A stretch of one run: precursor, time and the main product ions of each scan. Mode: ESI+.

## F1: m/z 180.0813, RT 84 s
dominant: 103.0260 120.0546. intermediate: 84.0507 178.0293. minor: 72.0478 77.0064 79.0243 91.0244 93.0411 95.0190 104.0242 105.0178 118.0407 121.0399 121.0569 124.9940 132.0235 135.0712 160.0160 161.0206.

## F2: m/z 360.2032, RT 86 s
dominant: 86.0665 184.0526. intermediate: 70.0334 84.0498 120.0541 129.0778 179.0504 183.0947 199.1613 215.1213 247.1141. minor: 72.0479 104.0787 110.0429 116.0448 136.0517 144.0574 150.0699 159.0681 175.0982 200.1120 230.1203.

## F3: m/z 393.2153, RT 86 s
dominant: 150.0683 216.1054 230.1223 309.1687. intermediate: 116.0439 120.0546 164.0858 180.0813 182.0970 198.0938 210.0944 212.1104 231.1256 307.1537 310.1725 339.1809 355.1765 357.1923. minor: 86.0667 154.0635 194.0986 258.1179.

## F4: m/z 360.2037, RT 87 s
dominant: 86.0663 184.0536. intermediate: 70.0329 84.0504 105.0060 116.0434 124.9750 129.0776 136.0516 179.0504 197.1098 199.1618 247.1145. minor: 87.0707 104.0793 120.0542 158.0672 159.0698 185.0777 198.0959 215.1207 230.1240.

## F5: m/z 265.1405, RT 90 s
dominant: 120.0547. intermediate: 72.0489 103.0262. minor: 70.0334 84.0509 84.9980 86.0670 91.0247 93.0407 104.0261 110.0440 116.0456 121.0582 129.0762 136.0394 153.0805 166.0656 186.0599 201.0836 218.1117 219.0955 219.1302.

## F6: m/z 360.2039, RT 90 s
dominant: 86.0664 184.0532. intermediate: 104.0797 105.0061 124.9734 129.0776 136.0509 179.0495 199.1609 247.1145. minor: 70.0326 84.0146 87.0705 110.0446 116.0438 120.0539 150.0691 159.0694 175.0966 182.1095 183.0926 215.1215.

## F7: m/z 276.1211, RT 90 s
dominant: 146.0371 188.0511. intermediate: 144.0566 159.0689. minor: 70.0333 84.0511 86.0664 99.0261 110.0433 118.0387 120.0546 129.0782 130.0403 132.0557 143.0498 145.0583 147.0401 170.0386 175.0973 185.0858 189.0542 205.0782.

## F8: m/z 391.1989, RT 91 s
dominant: 230.1223. intermediate: 116.0441 120.0546 150.0684 164.0852 198.0936 212.1101 216.1052 231.1260 307.1540 309.1687 355.1768. minor: 86.0663 180.0816 182.0970 194.0989 210.0945 229.1392 242.0867 308.1574 339.1814 357.1908.

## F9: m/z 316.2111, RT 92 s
dominant: 86.0664. intermediate: 173.1077 199.1624 203.1201. minor: 69.0379 70.0335 72.0487 84.0512 87.0691 110.0423 116.0440 120.0535 129.0772 130.0388 146.0369 156.0506 169.1118 171.1288 175.0981 185.0789 188.0496 216.1061.

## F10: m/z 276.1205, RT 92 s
dominant: 146.0364 188.0508. intermediate: 144.0565 159.0687 189.0541. minor: 84.0504 86.0657 109.0466 110.0445 118.0378 120.0544 129.0771 130.0396 132.0560 136.0517 142.0413 143.0499 147.0396 158.0627 170.0377 175.0972 205.0780.

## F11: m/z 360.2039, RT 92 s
dominant: 86.0664 184.0530. intermediate: 84.0139 104.0787 105.0061 124.9732 129.0755 136.0513 179.0503 182.1081 183.0929 199.1614 247.1133. minor: 70.0341 72.0486 110.0432 142.0990 144.0544 159.0690 185.0780 200.1156 230.1230.

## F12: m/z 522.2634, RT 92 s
dominant: 164.0847 212.1103 230.1222 277.1779 438.2170. intermediate: 86.0657 129.0773 136.0518 194.0975 196.1140 199.1621 248.1332 278.1793 289.1784 293.1356 305.1734 307.1888 325.1283 325.2007 439.2187 450.2203 468.2281.

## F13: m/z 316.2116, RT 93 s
dominant: 86.0664. intermediate: 173.1082 199.1618 203.1206. minor: 70.0333 72.0489 84.0503 87.0696 110.0441 116.0434 120.0545 125.9999 129.0751 146.0376 157.0750 159.0430 159.0673 171.1263 185.0836 188.0504 216.1036 227.1595.

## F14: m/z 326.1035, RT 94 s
dominant: 225.0893 267.1175 326.1024. intermediate: 70.0329 84.0490 86.0667 98.0328 110.0449 116.0438 120.0549 125.9994 127.0083 129.0765 144.0579 163.1001 185.0791 197.0893 284.1652. minor: 132.0578 173.0750 196.0339 227.1190.

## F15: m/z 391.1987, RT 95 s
dominant: 230.1220. intermediate: 86.0663 116.0440 120.0546 150.0682 164.0851 212.1102 216.1059 231.1269 307.1530 309.1693 355.1775. minor: 159.0683 194.0983 198.0933 210.0943 229.1374 242.0860 266.1243 308.1566 339.1794 373.1881.

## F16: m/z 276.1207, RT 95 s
dominant: 146.0369 188.0510. intermediate: 144.0571 159.0697. minor: 70.0320 84.0504 86.0660 110.0450 118.0388 120.0545 129.0775 130.0406 132.0559 142.0418 145.0585 147.0396 158.0641 160.0567 170.0394 175.0964 189.0534 205.0788.

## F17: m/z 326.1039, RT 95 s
dominant: 127.0070 225.0881 267.1167 326.1031. intermediate: 70.0325 86.0658 98.0318 110.0435 116.0445 120.0561 125.9993 129.0765 163.1017 175.0982 185.0791 197.0902 284.1674. minor: 132.0535 185.1440 241.0863 249.1049 268.1203.

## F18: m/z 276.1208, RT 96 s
dominant: 146.0367 188.0509. intermediate: 144.0569 159.0692 189.0545. minor: 84.0501 115.0292 118.0384 120.0552 130.0403 132.0559 136.0531 142.0428 143.0489 145.0605 147.0389 158.0627 160.0742 170.0389 175.0975 185.0858 205.0788.

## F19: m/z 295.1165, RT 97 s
dominant: 120.0549 136.0516. intermediate: 84.0139 91.0256 103.0258 119.0222 166.0645 186.0715. minor: 70.0330 84.0513 86.0670 107.0223 110.0431 121.0578 129.0770 130.0244 131.0245 137.0553 144.0562 149.0362 183.0613 232.0816.

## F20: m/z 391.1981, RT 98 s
dominant: 230.1223. intermediate: 86.0665 116.0444 120.0547 150.0695 164.0850 212.1112 216.1052 231.1256 266.1234 307.1542 309.1687 355.1766. minor: 129.0770 159.0690 165.0823 194.0988 210.0945 242.0863 248.1304 308.1548 373.1886.

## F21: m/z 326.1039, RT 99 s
dominant: 127.0062 185.0781 225.0881 267.1173 326.1028. intermediate: 70.0336 84.0514 86.0655 95.0321 98.0324 110.0433 116.0440 120.0546 125.9991 129.0758 136.0506 163.1025 197.0881 226.0897 227.1212 284.1654. minor: 201.0726.

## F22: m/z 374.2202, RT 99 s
dominant: 86.0668 129.0771 199.1625. intermediate: 84.0507 110.0445 116.0442 130.0245 148.0367 197.1445 230.1201 261.1298. minor: 70.0327 84.0139 87.0694 120.0548 130.0793 136.0503 143.0942 224.1571 227.1574 269.1171 315.0711.

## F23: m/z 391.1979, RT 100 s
dominant: 230.1225. intermediate: 86.0660 116.0438 120.0545 164.0853 212.1101 231.1250 266.1232 307.1534 355.1772. minor: 128.0825 150.0682 159.0665 165.0802 216.1064 229.1381 242.0855 248.1152 248.1305 308.1573 309.1680 356.1799.

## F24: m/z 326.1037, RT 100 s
dominant: 127.0076 185.0779 225.0883 267.1171 326.1035. intermediate: 70.0332 86.0657 98.0312 110.0438 116.0447 120.0543 126.0001 129.0766 163.1015 197.0935 227.1216 241.0816 284.1651. minor: 185.1453 196.0321 265.0820 280.1526.

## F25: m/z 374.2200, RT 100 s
dominant: 86.0665 199.1615. intermediate: 84.0505 129.0780 148.0373 197.1472 261.1298. minor: 70.0337 87.0682 116.0448 120.0544 130.0260 136.0513 159.0678 169.1137 175.0928 187.0874 197.1087 226.1018 227.1566 230.1219 315.0700.

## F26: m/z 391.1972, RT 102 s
dominant: 120.0545 230.1229. intermediate: 86.0670 116.0438 164.0851 212.1111 231.1264 266.1244 307.1528 355.1762. minor: 123.0540 129.0767 150.0677 159.0679 165.0809 194.0984 216.1051 222.0956 242.0829 248.1330 309.1700 373.1874.

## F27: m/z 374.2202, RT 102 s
dominant: 86.0664 129.0771 199.1613. intermediate: 84.0513 120.0548 136.0504 148.0375 159.0701 261.1308 315.0729. minor: 70.0339 110.0446 116.0441 130.0266 143.0946 173.1083 187.0859 197.1469 227.1596 230.0970 230.1222 237.0909.

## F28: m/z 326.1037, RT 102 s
dominant: 127.0076 225.0882 267.1169 326.1029. intermediate: 86.0660 110.0445 116.0452 120.0556 125.9990 136.0512 163.1020 185.0785 197.0915 284.1645. minor: 70.0319 84.0496 98.0315 129.0777 175.0978 196.0359 227.1209 249.1062.

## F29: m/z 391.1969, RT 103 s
dominant: 120.0551 230.1220. intermediate: 86.0659 123.0546 159.0682 164.0863 165.0812 212.1098 231.1255 266.1246 307.1533 355.1768 373.1887. minor: 70.0331 116.0442 129.0768 150.0677 194.0991 222.0984 248.1185 308.1555 356.1804.

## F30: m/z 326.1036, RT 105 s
dominant: 225.0892 267.1171 326.1027. intermediate: 70.0333 84.0504 86.0659 98.0314 110.0443 116.0449 120.0544 125.9987 127.0078 129.0768 163.1010 185.0783 229.1369 284.1666. minor: 185.1428 196.0348 197.0895 227.1210 268.1213.

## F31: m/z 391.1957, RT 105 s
dominant: 120.0547 230.1226. intermediate: 86.0663 116.0435 123.0542 129.0767 159.0689 164.0848 165.0810 212.1095 231.1247 266.1240 307.1547 355.1776. minor: 127.0626 132.0565 150.0688 166.0645 192.0804 194.0978 197.1084 248.1145.

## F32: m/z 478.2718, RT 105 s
dominant: 212.1109 230.1233 277.1776. intermediate: 86.0666 136.0511 164.0844 194.0982 196.1147 198.0935 199.1614 216.1058 231.1267 248.1331 249.1464 251.1255 278.1820 281.1383 305.1736 307.1908 325.2025 394.2262 424.2392.

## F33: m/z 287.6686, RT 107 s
dominant: 86.0664 129.0770 173.1080. intermediate: 84.0509 116.0440 128.0828 130.0611 131.0622 142.0988 143.0942 144.0572 147.0901 156.0573 157.0756 158.0697 175.0976 183.0915 184.0890 209.0746 226.1011 244.1144 261.1409.

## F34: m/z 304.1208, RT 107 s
dominant: 86.0660 103.0041 146.0366 157.0210 174.0481 188.0511. intermediate: 84.0506 86.0303 110.0447 120.0544 129.0780 141.0412 145.0187 157.1109 159.0695 175.0524 202.0252 286.1116. minor: 132.0573 142.0623 144.0573 184.0337.

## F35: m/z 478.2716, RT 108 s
dominant: 212.1106 230.1219 277.1779. intermediate: 86.0662 136.0508 164.0856 194.0976 196.1142 198.0940 216.1047 231.1263 248.1340 249.1442 281.1362 305.1742 307.1904 325.2031 394.2247 424.2382. minor: 185.0761 279.1920 406.2278.

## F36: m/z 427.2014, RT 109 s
dominant: 150.0688 216.1053 343.1547. intermediate: 86.0663 120.0545 166.0645 180.0814 182.0979 198.0746 198.0936 217.1087 244.0808 264.1091 265.1389 292.1056 309.1157 327.1268 344.1580 373.1669 391.1783. minor: 127.0082 297.1462.

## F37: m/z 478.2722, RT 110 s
dominant: 212.1100 230.1225 277.1776. intermediate: 86.0660 136.0509 164.0856 194.0979 196.1130 198.0934 199.1613 213.1134 216.1055 231.1270 248.1337 249.1444 278.1802 281.1351 305.1749 307.1889 325.2010 394.2267 424.2383.

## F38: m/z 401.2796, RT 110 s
dominant: 225.1537 278.0899 288.1899 401.2794. intermediate: 70.0327 86.0657 112.0596 129.0776 136.0520 140.0573 145.0219 157.0830 157.1105 175.0978 183.1301 187.0874 217.1008 242.1814 271.1625 280.1049 356.1901 384.2533.

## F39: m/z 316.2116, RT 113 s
dominant: 86.0667 159.0904. intermediate: 72.0490 84.0498 110.0437 114.0645 129.0773 171.1282 173.1080 199.1619 203.1213. minor: 81.0019 87.0707 116.0433 120.0539 126.0001 130.0386 144.0573 185.0804 187.0882 188.0506 199.1259.

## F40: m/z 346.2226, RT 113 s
dominant: 86.0666. intermediate: 72.0485 120.0548 127.0614 129.0770 141.0786 169.0749 171.1283 186.1029 199.1612 215.1222. minor: 70.0338 84.0500 87.0691 110.0428 159.0690 183.0931 185.0778 187.0679 200.1196 201.1047 233.1333.

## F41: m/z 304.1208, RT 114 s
dominant: 86.0658 103.0044 157.0202 174.0484. intermediate: 72.0492 84.0499 86.0302 110.0452 120.0542 127.0070 129.0777 136.0506 141.0413 142.0615 145.0203 146.0356 188.0506 286.1097. minor: 98.0325 124.0483 143.0942 184.0770.

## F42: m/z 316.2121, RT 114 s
dominant: 86.0663 159.0908. intermediate: 72.0489 110.0427 114.0642 129.0770 171.1278 173.1080 199.1611 203.1211. minor: 70.0331 87.0252 116.0438 125.9989 136.0509 170.0395 175.0997 185.0815 188.0512 199.1265 227.1613 230.1233.

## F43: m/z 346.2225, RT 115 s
dominant: 86.0660. intermediate: 72.0486 110.0439 120.0548 127.0609 141.0780 152.0490 169.0760 186.1035 199.1615 200.1210 201.1053. minor: 116.0442 129.0767 132.0563 132.0761 155.0960 159.0705 171.1291 183.0916 187.1075 215.1214.

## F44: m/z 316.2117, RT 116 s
dominant: 72.0490 86.0662 159.0904. intermediate: 114.0652 129.0773 171.1282 173.1084 199.1620. minor: 70.0338 84.0144 84.0505 87.0702 110.0448 116.0441 120.0537 128.0824 170.0374 175.0989 185.0802 197.1093 203.1195 217.1363.

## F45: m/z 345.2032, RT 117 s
dominant: 86.0663 141.0795 186.1035. intermediate: 72.0480 116.0439 120.0533 127.0619 129.0772 132.0765 152.0482 155.0956 159.0686 169.0760 199.1617 200.1207. minor: 124.0512 169.0493 175.0986 187.0678 201.1047 230.1145 311.1509.

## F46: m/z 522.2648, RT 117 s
dominant: 129.0773 230.1221 277.1773 438.2188. intermediate: 86.0670 136.0511 164.0851 194.0984 196.1144 199.1607 212.1100 278.1779 279.1205 289.1790 305.1775 307.1880 325.1284 325.2029 355.1401 439.2226 450.2212 468.2310.

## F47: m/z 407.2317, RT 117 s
dominant: 164.0854 212.1099 230.1223 323.1851. intermediate: 86.0663 194.0981 196.1142 210.0943 231.1257 324.1891 353.1964 371.2090. minor: 96.0158 128.0821 165.0881 168.0798 200.1095 245.1697 258.1198 277.1777 372.2130 389.2193.

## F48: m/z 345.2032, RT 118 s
dominant: 86.0662 127.0611 141.0786 169.0749 186.1036. intermediate: 72.0486 87.0700 110.0444 120.0552 129.0791 132.0780 152.0480 155.0956 159.0684 183.0938 187.0631 187.0900 199.1616 200.1206 201.1061. minor: 116.0443 311.1461.

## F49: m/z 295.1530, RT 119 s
dominant: 136.0512. intermediate: 91.0252 119.0226. minor: 84.0500 86.0660 92.0289 107.0210 109.0382 110.0447 118.0378 120.0265 120.0543 129.0763 137.0556 173.0762 175.0992 183.0589 201.0746 203.0647 229.0673 275.0773 295.1539.

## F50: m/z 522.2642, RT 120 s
dominant: 86.0659 129.0773 164.0856 212.1099 230.1219 277.1776 325.1276 438.2183. intermediate: 120.0546 136.0527 194.0983 196.1135 244.1168 261.1117 279.1220 305.1727 307.1867 309.1324 325.2014 341.2074 450.2196 468.2279.

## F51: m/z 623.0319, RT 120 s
dominant: 540.0042 623.0310. intermediate: 326.1036 393.9644 413.9691 455.9836 475.9868 477.9843 541.0072 558.0145. minor: 174.0475 187.0889 230.1232 289.9301 327.1078 328.1035 331.9433 351.9499 353.9482 415.9680 457.9780.

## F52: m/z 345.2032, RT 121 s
dominant: 86.0664 141.0784 169.0760 186.1041. intermediate: 72.0493 87.0248 97.9955 110.0440 124.0501 127.0614 129.0774 132.0765 152.0476 155.0953 183.0932 199.1616 200.1207. minor: 116.0433 143.0929 157.0787 159.0692 187.1046.

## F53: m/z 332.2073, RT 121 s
dominant: 173.1072. intermediate: 72.0489 86.0664 101.0429 116.0449 120.0547 128.0824 129.0771 175.0969 187.1242. minor: 70.0324 74.0279 84.0143 84.0505 110.0450 110.0701 136.0510 142.0986 164.0853 174.1111 187.0886 197.1102.

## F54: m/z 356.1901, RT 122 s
dominant: 185.0785. intermediate: 86.0665 125.0705 125.9990 127.0072 129.0768 136.0573 182.0734 182.1092 183.0926 186.0830 234.0977 235.1100 251.1074 312.1975. minor: 84.0143 110.0438 120.0549 167.0435 201.1045 202.1279 354.2275.

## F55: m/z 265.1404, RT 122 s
dominant: 120.0546. intermediate: 72.0486 166.0644 201.0838 219.0956. minor: 70.0337 73.0522 84.9977 103.0263 116.0436 121.0575 131.0237 149.0359 150.0307 153.0786 172.0766 173.0866 186.0585 202.0854 218.1121 237.1071 247.0902.

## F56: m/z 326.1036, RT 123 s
dominant: 267.1178 326.1029. intermediate: 86.0661 98.0319 116.0447 120.0551. minor: 70.0341 72.0486 84.0506 110.0429 115.0602 129.0766 130.0616 175.0974 182.0618 185.0807 185.1455 227.1221 249.1039 268.1205 280.1517 308.0915.

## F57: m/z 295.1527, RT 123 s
dominant: 136.0512. intermediate: 91.0248 119.0232. minor: 86.0670 92.0286 93.0379 107.0198 110.0441 118.0376 120.0258 120.0553 129.0758 137.0538 201.0730 203.0610 229.0701 295.1511.

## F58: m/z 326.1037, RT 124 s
dominant: 267.1170 326.1035. intermediate: 86.0659 98.0315 116.0434 120.0552. minor: 70.0330 72.0491 84.0509 110.0438 115.0613 129.0776 136.0528 137.0460 175.1002 185.1460 196.0311 224.0709 227.1218 268.1227 280.1530 308.0936.

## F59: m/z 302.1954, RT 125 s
dominant: 72.0486 103.0046 143.0941 157.0202 174.0484 188.0505. intermediate: 86.0298 86.0667 110.0440 145.0191 146.0366 157.1104 286.1085. minor: 70.0323 113.0328 115.0047 127.0072 129.0771 141.0415 144.0979 159.0685 171.0909.

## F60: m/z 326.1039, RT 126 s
dominant: 267.1171 326.1030. intermediate: 86.0664 98.0318 116.0447 120.0544 129.0772 185.1447. minor: 70.0320 72.0495 84.0498 86.0302 110.0447 115.0601 137.0432 164.0871 185.0780 196.0331 224.0717 227.1205 249.1045 268.1230.

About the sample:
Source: Connopus acervatus
Acquired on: impact HD
Run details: setting: wild collected, mushroom festival, rural; material: mushroom fruiting body tissue; extract: methanol
Dataset: Mount Pisgah Mushrooms 2019 Samples
